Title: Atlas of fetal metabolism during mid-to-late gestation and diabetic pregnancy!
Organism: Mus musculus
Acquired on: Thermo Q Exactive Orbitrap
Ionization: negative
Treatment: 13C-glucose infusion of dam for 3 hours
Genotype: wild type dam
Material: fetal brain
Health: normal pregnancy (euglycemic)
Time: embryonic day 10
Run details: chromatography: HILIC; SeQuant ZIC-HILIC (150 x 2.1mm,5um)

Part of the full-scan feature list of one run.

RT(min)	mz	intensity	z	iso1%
16.46	732.0904	1.2e5	-	-
16.46	601.8030	1.2e5	-	-
16.46	897.7024	1.2e5	-	-
16.46	754.0803	1.2e5	-	-
16.46	983.6694	1.0e5	-	-
16.46	696.7742	1.0e5	-	-
16.46	895.3660	8.9e4	-	-
16.46	838.0548	8.7e4	-	-
16.46	182.9549	8.2e4	-	-
16.46	613.2965	7.9e4	-	-
16.46	666.2782	7.6e4	2	65
16.46	643.7946	7.5e4	-	-
16.46	866.7135	7.1e4	-	-
16.46	873.3760	6.9e4	-	-
16.46	950.6841	6.8e4	1	46
16.46	183.0269	6.4e4	-	-
16.46	633.2920	4.7e4	-	-
16.46	655.2868	4.0e4	-	-
16.46	825.2253	3.8e4	-	-
16.46	782.0733	3.7e4	-	-
16.46	716.7861	3.5e4	-	-
16.46	102.0627	2.3e4	-	-
16.52	683.4369	1.6e5	-	-
16.52	760.7503	1.5e5	-	-
16.52	877.7041	1.4e5	1	37
16.52	453.8488	1.4e5	-	-
16.52	707.7675	1.3e5	-	-
16.52	188.9069	1.2e5	-	-
16.52	844.7191	1.2e5	-	-
16.52	228.9565	1.2e5	-	-
16.52	789.4014	1.1e5	-	-
16.52	767.4113	1.0e5	-	-
16.52	749.7588	9.3e4	-	-
16.52	860.0442	9.0e4	-	-
16.52	122.9562	7.5e4	-	-
16.52	817.3957	7.5e4	-	-
16.52	560.3148	7.2e4	2	53
16.52	100.9770	7.1e4	-	-
16.52	855.7213	6.3e4	-	-
16.52	719.2600	6.1e4	2	103
16.52	739.2579	6.1e4	-	-
16.52	580.3102	5.7e4	2	73
16.52	780.7573	5.5e4	-	-
16.52	648.1149	5.0e4	-	-
16.52	789.7360	4.9e4	-	-
16.52	292.9077	4.8e4	-	-
16.52	79.8634	3.4e4	-	-
16.52	833.7398	2.5e4	-	-
16.52	754.4134	2.5e4	-	-
16.57	266.9285	1.4e5	-	-
16.57	122.9620	1.3e5	-	-
16.57	348.3865	1.3e5	2	59
16.57	368.3827	1.3e5	2	62
16.57	229.0202	1.2e5	-	-
16.57	204.9694	1.0e5	-	-
16.57	122.9468	1.0e5	-	-
16.57	166.8985	1.0e5	-	-
16.57	332.9000	9.5e4	-	-
16.57	140.9578	9.0e4	-	-
16.57	100.9696	8.8e4	-	-
16.57	652.7869	8.3e4	-	-
16.57	188.9014	7.9e4	-	-
16.57	162.9354	7.9e4	-	-
16.57	183.0238	7.7e4	-	-
16.57	140.9948	7.5e4	-	-
16.57	166.9619	7.3e4	-	-
16.57	185.0317	7.1e4	-	-
16.57	590.8124	6.8e4	-	-
16.57	140.9315	6.7e4	-	-
16.57	206.8694	6.5e4	-	-
16.57	100.9904	6.3e4	-	-
16.57	686.2743	6.2e4	2	84
16.57	178.9741	6.2e4	-	-
16.57	228.8816	5.6e4	-	-
16.57	270.9781	5.5e4	-	-
16.57	168.9718	5.3e4	-	-
16.57	122.9766	5.0e4	-	-
16.57	188.9530	5.0e4	-	-
16.57	767.7462	4.8e4	-	-
16.57	462.8668	4.1e4	-	-
16.57	91.6374	3.9e4	-	-
16.57	306.9209	3.6e4	-	-
16.57	290.9314	3.4e4	-	-
16.57	537.8307	3.2e4	-	-
16.57	886.7228	2.9e4	-	-
16.63	314.8991	1.5e5	-	-
16.63	293.9190	1.4e5	-	-
16.63	401.3685	1.2e5	-	-
16.63	164.9767	1.2e5	-	-
16.63	250.9391	1.1e5	-	-
16.63	81.9896	9.4e4	-	-
16.63	359.8905	9.2e4	-	-
16.63	163.9928	9.1e4	-	-
16.63	160.9634	8.5e4	-	-
16.63	190.9537	8.2e4	-	-
16.63	270.9418	7.5e4	-	-
16.63	183.9827	7.2e4	-	-
16.63	295.4044	7.0e4	-	-
16.63	143.0311	7.0e4	-	-
16.63	383.8878	6.4e4	-	-
16.63	389.8759	6.1e4	-	-
16.63	746.7475	5.9e4	-	-
16.63	84.9892	5.8e4	-	-
16.63	202.9514	5.2e4	-	-
16.63	399.8823	4.6e4	-	-
16.63	205.0058	4.4e4	-	-
16.63	165.0132	4.3e4	-	-
16.63	758.7493	4.2e4	-	-
16.63	449.8593	4.1e4	-	-
16.63	772.7407	4.0e4	-	-
16.63	158.9872	4.0e4	-	-
16.63	310.9343	3.9e4	-	-
16.63	296.9185	3.7e4	-	-
16.63	114.9999	3.7e4	-	-
16.63	321.9136	3.6e4	-	-
16.68	124.0001	1.6e5	-	-
16.68	229.0241	1.6e5	-	-
16.68	182.9873	1.6e5	-	-
16.68	122.9844	1.3e5	-	-
16.68	166.9334	1.3e5	-	-
16.68	100.9975	1.2e5	-	-
16.68	167.0125	1.1e5	-	-
16.68	182.9361	1.1e5	-	-
16.68	188.8665	1.0e5	-	-
16.68	206.9168	1.0e5	-	-
16.68	141.0211	9.6e4	-	-
16.68	188.9727	9.1e4	-	-
16.68	184.9942	9.0e4	-	-
16.68	185.0343	8.7e4	-	-
16.68	140.9594	8.4e4	-	-
16.68	150.9610	8.4e4	-	-
16.68	162.9820	8.2e4	-	-
16.68	100.9711	7.9e4	-	-
16.68	294.9591	7.8e4	-	-
16.68	256.9259	7.2e4	-	-
16.68	294.8494	7.1e4	-	-
16.68	294.8854	6.9e4	-	-
16.68	207.0288	6.8e4	-	-
16.68	131.9664	6.8e4	-	-
16.68	163.0135	6.5e4	-	-
16.68	99.0412	6.1e4	-	-
16.68	295.0384	6.1e4	-	-
16.68	122.9583	5.8e4	-	-
16.68	228.9776	5.7e4	-	-
16.68	188.9201	5.5e4	-	-
16.68	144.9931	5.4e4	-	-
16.68	144.9549	5.4e4	-	-
16.68	206.9590	5.3e4	-	-
16.68	134.9704	5.3e4	-	-
16.68	334.9640	4.8e4	-	-
16.68	145.0201	4.4e4	-	-
16.68	144.9274	4.1e4	-	-
16.68	143.9900	3.2e4	-	-
16.68	83.7240	2.7e4	-	-
16.74	189.0088	1.6e5	-	-
16.74	188.9638	1.5e5	-	-
16.74	620.7812	1.4e5	-	-
16.74	122.9491	1.2e5	-	-
16.74	726.7455	1.0e5	-	-
16.74	673.7637	9.8e4	-	-
16.74	166.9492	8.6e4	-	-
16.74	184.9384	8.4e4	-	-
16.74	587.7954	8.1e4	-	-
16.74	693.7596	6.8e4	-	-
16.74	100.9915	6.6e4	-	-
16.74	640.7775	6.6e4	-	-
16.74	409.3555	3.0e4	-	-
16.80	100.9580	1.8e5	-	-
16.80	394.8588	1.6e5	-	-
16.80	840.6961	1.5e5	-	-
16.80	122.9310	1.5e5	-	-
16.80	372.8768	1.4e5	-	-
16.80	500.8228	1.3e5	-	-
16.80	562.7967	1.3e5	-	-
16.80	567.7996	1.2e5	-	-
16.80	734.7333	1.0e5	-	-
16.80	946.6609	8.6e4	-	-
16.80	293.8979	7.1e4	-	-
16.80	100.9890	6.1e4	-	-
16.80	456.8582	5.6e4	-	-
16.80	302.8896	4.5e4	-	-
16.85	363.8589	1.5e5	-	-
16.85	328.8871	1.3e5	-	-
16.85	383.8550	1.0e5	-	-
16.85	166.9309	7.4e4	-	-
16.85	253.9053	7.2e4	-	-
16.85	182.8992	7.0e4	-	-
16.85	290.8929	5.0e4	-	-
16.85	204.8356	4.2e4	-	-
16.85	212.9571	4.1e4	-	-
16.85	359.8694	3.6e4	-	-
16.85	184.9877	3.6e4	-	-
16.85	182.9483	2.2e4	-	-
16.91	538.7781	1.7e5	-	-
16.91	424.8278	1.7e5	1	18
16.91	644.7423	1.3e5	-	-
16.91	266.9131	1.2e5	-	-
16.91	516.7964	1.1e5	-	-
16.91	183.0287	9.2e4	-	-
16.91	371.8456	9.0e4	-	-
